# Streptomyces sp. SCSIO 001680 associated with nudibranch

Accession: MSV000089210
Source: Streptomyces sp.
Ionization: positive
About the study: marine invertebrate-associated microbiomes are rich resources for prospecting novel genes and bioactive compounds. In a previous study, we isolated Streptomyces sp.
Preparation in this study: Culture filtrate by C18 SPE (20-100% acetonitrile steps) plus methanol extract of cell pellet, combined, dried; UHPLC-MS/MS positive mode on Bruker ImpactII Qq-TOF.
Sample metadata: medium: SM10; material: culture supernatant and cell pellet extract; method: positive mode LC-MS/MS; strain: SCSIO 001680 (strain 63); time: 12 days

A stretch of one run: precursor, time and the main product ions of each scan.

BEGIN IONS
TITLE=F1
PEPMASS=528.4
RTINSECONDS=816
91.1 4
105.1 6
119.2 8
131.2 4
145.2 4
156.1 22
168.1 5
172.1 16
174.1 8
182.1 7
185.2 4
194.1 8
196.2 20
197.2 4
209.2 5
210.2 17
212.1 38
226.2 11
322.2 9
492.3 7
510.3 19
528.4 100
END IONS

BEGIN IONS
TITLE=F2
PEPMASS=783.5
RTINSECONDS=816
99.1 15
109.1 24
123.2 26
125.2 14
137.1 64
139.1 21
149.2 20
151.1 16
153.1 18
179.2 25
193.2 11
263.2 100
331.2 35
363.2 16
375.2 11
407.2 22
593.3 13
625.4 16
657.4 15
689.4 13
721.4 24
783.4 26
END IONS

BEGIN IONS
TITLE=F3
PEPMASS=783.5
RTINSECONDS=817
99.1 18
109.1 26
123.1 26
125.2 14
137.1 71
139.1 24
149.2 20
151.1 17
153.1 19
179.2 29
247.2 12
263.2 100
331.2 35
363.2 17
375.2 12
407.2 19
593.3 14
625.4 15
657.4 14
689.4 12
721.5 21
783.4 23
END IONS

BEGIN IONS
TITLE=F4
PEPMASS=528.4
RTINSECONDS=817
81.2 5
93.2 5
105.1 8
119.2 10
131.2 6
145.2 5
156.1 32
158.2 7
168.1 6
172.1 18
174.1 10
180.1 3
182.1 8
194.1 7
196.2 27
210.2 18
212.1 41
226.2 10
322.2 11
492.3 5
510.3 17
528.3 100
END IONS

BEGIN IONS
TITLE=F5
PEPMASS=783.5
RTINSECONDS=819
99.1 16
109.1 26
123.1 27
125.2 16
137.1 68
139.1 25
149.2 20
151.1 16
153.1 20
179.2 30
245.2 11
247.2 11
263.2 100
331.2 37
363.2 18
407.2 23
593.3 14
625.4 16
657.4 15
689.4 13
721.4 24
783.4 26
END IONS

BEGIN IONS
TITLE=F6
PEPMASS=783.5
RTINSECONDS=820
99.1 17
109.1 26
123.2 28
125.2 16
135.1 12
137.1 68
139.1 24
149.2 22
151.1 17
153.1 19
179.2 31
263.2 100
319.2 12
331.2 38
363.2 18
407.2 23
593.3 14
625.4 17
657.4 16
689.4 14
721.4 24
783.4 26
END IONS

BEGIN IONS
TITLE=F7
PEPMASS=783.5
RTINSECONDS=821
99.1 16
109.1 25
123.1 27
125.2 14
135.1 12
137.1 64
139.1 23
149.2 21
151.1 16
153.1 19
179.2 27
263.2 100
319.2 12
331.2 36
363.2 18
407.2 26
593.3 15
625.4 18
657.4 14
689.4 12
721.5 24
783.4 25
END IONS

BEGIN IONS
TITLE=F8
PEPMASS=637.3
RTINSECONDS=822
83.1 5
133.2 2
147.2 19
163.1 4
189.2 3
239.1 12
261.0 3
295.1 3
337.0 68
393.1 51
469.1 8
525.2 20
581.2 30
637.3 100
END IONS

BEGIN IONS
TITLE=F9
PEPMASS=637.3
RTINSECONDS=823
83.1 5
91.1 1
119.2 1
133.2 2
147.2 18
161.2 2
163.1 3
175.1 2
189.2 3
227.1 3
239.1 11
261.0 3
295.1 5
337.0 73
338.0 9
393.1 56
413.1 1
469.1 10
525.2 23
581.2 32
637.3 100
END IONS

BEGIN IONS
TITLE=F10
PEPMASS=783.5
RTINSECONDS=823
99.1 13
109.1 23
123.1 23
125.2 13
137.1 60
139.1 21
149.2 19
151.1 15
153.1 16
179.2 26
263.2 100
319.2 12
331.2 38
363.2 19
375.2 12
407.2 28
593.3 17
625.4 18
657.4 17
689.4 15
721.5 26
783.4 26
END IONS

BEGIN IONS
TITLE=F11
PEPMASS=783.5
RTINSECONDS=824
99.1 15
109.1 25
123.1 24
125.2 14
135.1 12
137.1 66
139.1 23
149.2 19
151.1 16
153.1 18
179.2 29
263.2 100
331.2 38
333.2 12
363.2 19
407.2 26
593.3 15
625.4 20
657.4 16
689.4 13
721.4 25
783.4 25
END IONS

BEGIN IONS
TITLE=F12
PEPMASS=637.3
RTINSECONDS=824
83.1 5
133.2 2
147.2 22
163.1 4
175.1 2
227.1 3
239.1 11
261.0 3
295.1 5
337.0 78
393.1 55
413.1 1
469.1 11
525.2 22
581.2 28
637.3 100
END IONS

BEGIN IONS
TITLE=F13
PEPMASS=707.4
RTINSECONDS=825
75.1 17
85.2 10
95.1 10
99.1 16
107.2 17
109.2 22
123.1 20
127.1 28
135.1 21
149.2 23
155.1 36
179.2 74
207.1 17
263.2 100
331.2 27
333.2 11
349.2 26
381.2 59
413.3 21
643.4 27
675.4 25
707.4 42
END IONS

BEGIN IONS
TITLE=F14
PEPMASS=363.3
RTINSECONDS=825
81.2 45
95.2 100
107.2 75
109.2 77
113.2 17
121.2 59
123.2 20
133.2 42
135.2 53
145.2 32
147.2 40
149.2 33
159.2 28
173.2 13
175.2 20
187.2 27
203.2 19
241.2 14
295.3 16
313.3 49
331.3 66
345.3 16
END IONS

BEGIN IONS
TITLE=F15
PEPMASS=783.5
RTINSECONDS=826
99.1 17
109.1 26
123.1 27
125.2 15
135.1 13
137.1 67
139.1 22
149.2 20
151.1 16
153.1 20
179.2 27
263.2 100
331.2 37
363.2 19
375.2 12
407.2 25
593.3 16
625.4 18
657.4 17
689.4 13
721.4 24
783.4 24
END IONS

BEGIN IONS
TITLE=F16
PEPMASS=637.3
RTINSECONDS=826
147.2 22
163.1 5
239.1 12
337.0 64
393.1 52
525.2 18
581.2 29
637.3 100
END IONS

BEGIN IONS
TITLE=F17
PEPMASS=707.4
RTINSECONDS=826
75.1 18
95.1 15
99.1 23
109.2 26
123.2 15
127.1 25
131.1 13
135.1 26
137.1 17
149.2 20
155.1 37
179.2 73
207.1 20
263.2 100
331.2 30
349.2 27
381.2 58
401.3 15
413.3 22
643.4 27
675.4 29
707.4 39
END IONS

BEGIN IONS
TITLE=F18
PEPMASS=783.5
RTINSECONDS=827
99.1 16
109.1 26
123.1 25
125.2 14
137.1 62
139.1 22
149.2 18
151.1 14
153.1 18
179.2 26
263.2 100
319.2 12
331.2 37
363.2 19
375.2 11
407.2 26
593.3 15
625.4 20
657.4 15
689.4 13
721.5 26
783.5 26
END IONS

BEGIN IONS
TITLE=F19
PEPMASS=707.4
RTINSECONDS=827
75.1 17
95.1 15
99.1 22
107.2 18
109.2 25
123.2 23
127.1 33
131.1 13
135.1 21
149.2 23
155.1 40
179.2 76
207.1 22
263.2 100
331.2 28
349.2 27
369.2 9
381.2 58
413.3 21
643.4 33
675.4 30
707.4 48
END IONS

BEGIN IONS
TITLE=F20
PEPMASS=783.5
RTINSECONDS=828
99.1 15
109.1 24
123.2 25
125.2 14
137.1 62
139.1 23
149.2 19
151.1 15
153.1 18
179.2 26
263.2 100
319.2 11
331.2 39
363.2 19
375.2 12
407.2 26
593.3 17
625.4 18
657.4 17
689.4 13
721.5 27
783.5 26
END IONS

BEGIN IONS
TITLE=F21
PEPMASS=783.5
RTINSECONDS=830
99.1 15
109.1 25
123.2 25
125.2 14
137.1 61
139.1 22
149.2 17
151.1 15
153.1 17
179.2 26
263.2 100
264.2 16
331.2 38
363.2 19
375.2 12
407.2 27
593.3 18
625.4 20
657.4 18
689.4 15
721.5 27
783.5 26
END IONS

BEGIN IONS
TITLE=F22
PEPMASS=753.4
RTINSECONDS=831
109.1 22
111.2 12
123.2 26
125.2 10
135.1 14
137.1 100
139.1 15
149.2 34
153.1 38
175.2 13
179.2 12
189.1 14
225.1 13
263.2 28
265.2 15
303.2 35
415.3 19
595.4 22
627.4 15
659.4 44
703.4 15
721.4 21
END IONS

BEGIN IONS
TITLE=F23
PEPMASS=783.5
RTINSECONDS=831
99.1 15
109.1 25
123.1 25
125.2 14
137.1 65
139.1 22
149.2 20
151.1 16
153.1 18
179.2 27
263.2 100
264.2 17
331.2 38
333.2 12
363.2 20
407.2 26
593.3 18
625.4 21
657.4 19
689.4 15
721.5 27
783.4 26
END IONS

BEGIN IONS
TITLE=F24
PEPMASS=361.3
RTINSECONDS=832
81.2 52
93.2 69
95.2 100
105.1 47
107.2 96
109.2 98
113.2 24
119.2 53
121.2 71
123.2 38
127.2 27
133.2 51
135.2 88
147.2 56
149.2 60
161.2 31
175.2 28
177.2 27
189.2 27
203.2 34
343.3 63
361.3 97
END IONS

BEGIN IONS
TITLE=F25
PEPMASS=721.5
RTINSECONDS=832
99.1 25
109.2 37
123.2 49
125.2 20
135.1 25
137.1 71
139.1 27
149.2 36
151.1 23
161.2 15
175.2 15
179.2 55
193.2 20
263.2 100
331.2 81
363.2 29
395.3 16
593.3 27
625.4 28
657.4 30
689.4 21
721.5 38
END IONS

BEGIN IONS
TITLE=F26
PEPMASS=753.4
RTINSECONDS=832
109.1 27
111.2 13
123.1 27
125.2 14
135.1 13
137.1 100
139.1 16
149.2 27
153.1 34
179.2 16
189.1 14
193.2 14
225.1 17
263.2 35
265.2 16
303.2 33
331.2 16
415.3 14
595.4 23
659.4 39
703.4 14
721.4 20
END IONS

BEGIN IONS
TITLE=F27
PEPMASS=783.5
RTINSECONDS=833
99.1 15
109.1 24
123.2 25
125.2 14
137.1 63
139.1 21
149.2 18
151.1 15
153.1 17
179.2 26
263.2 100
264.2 16
319.2 12
331.2 38
363.2 19
407.2 27
593.3 18
625.4 20
657.4 18
689.4 15
721.5 28
783.4 25
END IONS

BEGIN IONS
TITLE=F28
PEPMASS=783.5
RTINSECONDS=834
99.1 15
109.1 24
123.2 25
125.2 15
137.1 61
139.1 21
149.2 18
151.1 15
153.1 18
179.2 25
263.2 100
264.2 16
331.2 38
363.2 20
375.2 12
407.2 26
593.3 20
625.4 21
657.4 19
689.4 15
721.5 29
783.5 26
END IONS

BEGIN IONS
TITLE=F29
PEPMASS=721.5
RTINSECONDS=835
99.1 27
109.2 32
111.2 14
123.2 51
125.2 20
135.1 23
137.1 72
139.1 27
149.2 36
151.1 17
153.1 17
161.1 15
179.2 51
193.2 19
263.2 100
331.2 72
363.2 26
593.3 26
625.4 28
657.4 26
689.4 24
721.5 33
END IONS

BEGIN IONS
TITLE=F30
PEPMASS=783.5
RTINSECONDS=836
99.1 15
109.1 23
123.2 24
125.2 14
137.1 60
139.1 21
149.2 18
151.1 14
153.1 16
179.2 25
263.2 100
264.2 16
331.2 39
363.2 20
375.2 12
407.2 29
593.3 20
625.4 25
657.4 21
689.4 18
721.5 31
783.5 29
END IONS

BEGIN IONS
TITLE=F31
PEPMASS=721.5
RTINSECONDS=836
71.1 15
99.1 23
109.1 35
123.2 49
125.2 19
135.1 25
137.1 73
139.1 31
149.2 36
151.1 18
153.1 15
179.2 51
193.2 19
263.2 100
331.2 86
363.2 36
395.3 17
593.3 30
625.4 33
657.4 31
689.4 20
721.5 40
END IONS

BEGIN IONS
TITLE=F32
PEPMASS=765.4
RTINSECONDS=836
71.1 9
95.1 6
97.1 5
109.2 14
123.1 18
135.1 8
137.1 53
139.1 14
149.2 21
155.1 6
175.2 7
179.2 18
193.2 6
203.2 6
225.1 6
245.2 7
263.2 100
331.2 17
343.2 10
439.2 14
471.3 8
765.4 21
END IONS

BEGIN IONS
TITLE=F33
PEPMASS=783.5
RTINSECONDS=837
99.1 15
109.1 23
123.1 25
125.2 14
137.1 59
139.1 20
149.2 18
151.1 15
153.1 17
179.2 25
263.2 100
264.2 16
331.2 39
363.2 20
375.2 12
407.2 29
593.3 21
625.4 25
657.4 22
689.4 17
721.5 32
783.5 30
END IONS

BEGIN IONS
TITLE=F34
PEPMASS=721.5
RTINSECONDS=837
99.1 29
109.2 40
111.2 15
123.2 52
125.2 20
135.1 22
137.1 75
139.1 27
149.2 39
151.1 18
153.1 17
179.2 57
193.2 19
263.2 100
331.2 82
363.2 34
395.3 18
593.3 29
625.4 32
657.4 31
689.4 24
721.4 39
END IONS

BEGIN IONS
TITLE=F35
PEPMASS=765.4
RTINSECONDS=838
71.1 8
95.1 4
97.1 5
109.2 13
121.2 4
123.2 16
125.2 9
137.1 54
139.1 14
149.2 14
159.2 6
175.2 8
179.2 19
193.2 7
245.2 6
263.2 100
331.2 20
343.2 8
439.2 11
765.4 21
END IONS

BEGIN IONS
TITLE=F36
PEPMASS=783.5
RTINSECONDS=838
99.1 16
109.1 24
123.1 24
125.2 14
137.1 59
139.1 20
149.2 18
151.1 15
153.1 17
179.2 25
263.2 100
264.2 17
331.2 39
363.2 21
375.2 13
407.2 29
593.3 20
625.4 24
657.4 21
689.4 17
721.5 31
783.5 29
END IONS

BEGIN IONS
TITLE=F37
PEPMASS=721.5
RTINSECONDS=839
99.1 22
109.2 36
123.1 48
125.2 17
135.1 21
137.1 74
139.1 29
149.2 38
151.1 18
153.1 16
161.2 15
179.2 54
193.2 16
263.2 100
331.2 78
363.2 31
395.3 20
593.3 29
625.4 29
657.4 27
689.4 23
721.4 37
END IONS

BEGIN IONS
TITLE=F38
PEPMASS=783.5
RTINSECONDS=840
99.1 15
109.1 23
123.2 24
125.2 14
137.1 59
139.1 21
149.2 17
151.1 15
153.1 18
179.2 24
263.2 100
264.2 16
331.2 38
363.2 20
375.2 13
407.2 29
593.3 22
625.4 25
657.4 22
689.4 18
721.5 32
783.5 30
END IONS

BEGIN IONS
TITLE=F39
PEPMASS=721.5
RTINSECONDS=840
99.1 22
107.2 22
109.2 38
123.1 54
125.2 22
133.2 18
135.1 26
137.1 72
139.1 27
149.2 37
151.1 18
179.2 56
193.2 20
263.2 100
331.2 79
363.2 34
395.3 19
593.3 31
625.4 31
657.4 29
689.4 25
721.5 38
END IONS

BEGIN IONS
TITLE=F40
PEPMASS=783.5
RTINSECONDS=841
99.1 14
109.1 23
123.1 24
125.2 13
137.1 59
139.1 21
149.2 17
151.1 14
153.1 17
179.2 25
263.2 100
264.2 17
331.2 39
363.2 20
407.2 29
593.3 24
625.4 29
657.4 25
669.4 13
689.4 20
721.5 37
783.5 33
END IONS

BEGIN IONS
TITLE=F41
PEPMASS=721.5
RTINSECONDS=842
99.1 26
107.2 19
109.2 36
111.2 17
123.2 45
125.2 19
133.2 16
135.1 23
137.1 70
139.1 26
149.2 37
179.2 53
193.2 17
263.2 100
331.2 87
363.2 36
395.3 19
593.3 33
625.4 37
657.4 32
689.4 26
721.4 38
END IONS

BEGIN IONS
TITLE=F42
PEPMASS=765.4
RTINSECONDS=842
71.1 9
109.2 14
123.2 16
125.2 8
135.1 6
137.1 58
139.1 16
149.2 19
151.1 9
179.2 23
183.1 10
245.2 7
263.2 100
331.2 22
343.2 7
375.2 10
407.2 10
439.2 16
471.3 9
669.4 7
733.4 6
765.4 22
END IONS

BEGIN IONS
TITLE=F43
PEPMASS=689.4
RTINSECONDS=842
71.1 19
97.1 10
109.1 32
111.2 15
123.1 47
135.1 23
137.1 57
139.1 26
145.2 13
149.2 48
151.2 14
159.2 10
179.2 66
193.2 10
245.2 10
263.2 100
331.2 96
363.2 21
395.3 10
593.3 18
607.4 11
625.4 19
END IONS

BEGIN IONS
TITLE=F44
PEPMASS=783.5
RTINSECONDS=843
99.1 14
109.1 22
123.1 24
137.1 57
139.1 20
149.2 17
151.1 14
153.1 16
179.2 24
263.2 100
264.2 17
331.2 39
363.2 20
407.2 30
593.3 25
625.4 31
657.4 27
669.4 14
689.4 22
721.4 41
722.5 20
783.4 37
END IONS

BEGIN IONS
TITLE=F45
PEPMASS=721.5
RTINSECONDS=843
99.1 23
109.1 32
111.2 17
123.1 48
125.2 18
135.1 24
137.1 70
139.1 27
149.2 34
151.1 17
153.1 16
179.2 53
193.2 16
263.2 100
331.2 85
363.2 37
395.3 19
593.3 32
625.4 32
657.4 29
689.4 24
721.4 37
END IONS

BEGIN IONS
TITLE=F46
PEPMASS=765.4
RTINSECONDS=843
71.1 9
109.2 16
123.1 18
125.2 7
135.1 8
137.1 57
139.1 13
149.2 17
151.1 9
153.1 6
179.2 18
183.1 7
245.2 6
263.2 100
331.2 25
343.2 7
375.2 9
407.2 10
439.2 13
471.3 11
733.4 6
765.4 18
END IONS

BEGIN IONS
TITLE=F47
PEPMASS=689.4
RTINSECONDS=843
71.1 19
93.2 11
97.1 11
109.1 32
111.2 22
123.1 44
135.1 21
137.1 52
139.1 22
145.2 12
149.2 48
153.1 12
161.2 11
175.2 10
179.2 64
245.2 12
263.2 100
331.2 88
363.2 23
395.3 11
593.3 18
625.4 19
END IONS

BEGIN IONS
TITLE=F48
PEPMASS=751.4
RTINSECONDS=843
71.1 12
109.2 16
123.1 12
135.1 6
137.1 24
139.1 18
149.2 14
151.2 4
159.2 5
177.1 4
179.2 14
191.2 6
199.2 4
219.2 3
245.2 7
263.2 100
331.2 25
407.2 21
593.3 5
669.4 7
END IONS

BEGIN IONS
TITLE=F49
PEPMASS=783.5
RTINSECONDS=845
99.1 14
109.1 23
123.1 24
137.1 56
139.1 20
149.2 17
151.1 13
153.1 16
179.2 24
263.2 100
264.2 16
331.2 39
363.2 20
407.2 30
593.3 25
625.4 30
657.4 27
669.4 14
689.4 22
721.4 40
722.5 20
783.5 36
END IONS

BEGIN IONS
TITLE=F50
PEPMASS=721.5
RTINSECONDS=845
99.1 22
107.2 18
109.2 33
111.2 16
123.1 53
125.2 21
133.2 17
135.1 22
137.1 74
139.1 26
149.2 33
151.1 17
179.2 52
263.2 100
331.2 82
363.2 34
395.3 17
593.3 30
625.4 33
657.4 29
689.4 24
721.5 37
END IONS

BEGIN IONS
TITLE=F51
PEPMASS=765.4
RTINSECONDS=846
71.1 10
109.2 15
123.1 17
125.2 7
135.1 6
137.1 56
139.1 12
149.2 15
151.1 10
175.2 6
179.2 17
183.1 8
245.2 8
263.2 100
331.2 20
343.2 8
375.2 9
407.2 10
439.2 13
471.3 7
733.4 7
765.4 16
END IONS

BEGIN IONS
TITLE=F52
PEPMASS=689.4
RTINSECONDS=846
71.1 23
95.1 11
109.1 35
111.2 22
123.2 45
135.1 20
137.1 52
139.1 24
145.2 11
149.2 54
151.2 15
159.2 12
179.2 63
193.2 11
245.2 11
263.2 100
331.2 93
363.2 22
395.3 11
593.3 20
607.4 10
625.4 19
END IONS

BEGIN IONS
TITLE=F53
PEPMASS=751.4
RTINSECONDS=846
71.1 16
93.2 4
97.1 5
109.1 15
123.1 16
137.1 28
139.1 17
149.2 18
159.2 6
177.1 4
179.2 17
191.2 10
219.2 3
263.2 100
331.2 28
407.2 22
669.4 7
END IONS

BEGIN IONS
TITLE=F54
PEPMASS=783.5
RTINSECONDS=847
99.1 14
109.1 23
123.1 24
137.1 58
139.1 20
149.2 18
151.1 14
153.1 16
179.2 24
263.2 100
264.2 17
331.2 40
363.2 20
407.2 30
593.3 25
625.4 30
657.4 26
669.4 14
689.4 22
721.5 40
722.5 19
783.4 35
END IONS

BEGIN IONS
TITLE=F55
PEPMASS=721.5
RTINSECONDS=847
99.1 23
107.2 19
109.2 34
111.2 18
123.1 55
125.2 18
133.2 17
135.1 19
137.1 70
139.1 26
149.2 38
151.1 19
179.2 56
263.2 100
331.2 83
363.2 35
395.3 18
593.3 29
625.4 33
657.4 31
689.4 24
721.5 37
END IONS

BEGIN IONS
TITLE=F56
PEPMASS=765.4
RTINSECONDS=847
71.1 7
109.2 12
123.2 16
125.2 7
135.1 8
137.1 53
139.1 13
149.2 16
151.1 8
155.1 5
179.2 16
183.1 5
245.2 7
263.2 100
331.2 21
343.2 6
407.2 11
439.2 15
471.3 10
669.4 5
733.4 7
765.4 20
END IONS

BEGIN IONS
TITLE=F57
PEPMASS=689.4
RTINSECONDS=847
71.1 24
107.2 19
109.1 39
111.2 17
123.1 50
135.1 23
137.1 59
139.1 32
145.2 10
149.2 56
153.1 17
159.2 11
175.2 9
179.2 70
245.2 11
263.2 100
331.2 86
363.2 27
395.3 12
401.2 11
593.3 19
625.4 25
END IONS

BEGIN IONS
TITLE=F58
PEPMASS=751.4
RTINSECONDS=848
71.1 11
109.2 14
123.1 14
137.1 27
149.2 18
151.2 4
155.1 5
179.2 18
191.2 9
263.2 100
331.2 25
407.2 21
669.4 8
END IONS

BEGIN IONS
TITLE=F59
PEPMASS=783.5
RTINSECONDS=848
99.1 15
109.1 23
123.1 24
125.2 14
137.1 59
139.1 21
149.2 18
151.1 14
153.1 17
179.2 25
263.2 100
264.2 16
331.2 40
363.2 20
375.2 12
407.2 30
593.3 23
625.4 28
657.4 25
689.4 21
721.4 36
783.4 34
END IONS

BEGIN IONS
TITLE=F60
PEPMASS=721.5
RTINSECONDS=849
99.1 23
107.2 20
109.2 36
111.2 17
123.1 48
125.2 18
135.1 22
137.1 70
139.1 26
149.2 36
151.1 20
175.2 17
179.2 56
263.2 100
331.2 81
363.2 35
395.3 19
593.3 28
625.4 32
657.4 30
689.4 24
721.4 36
END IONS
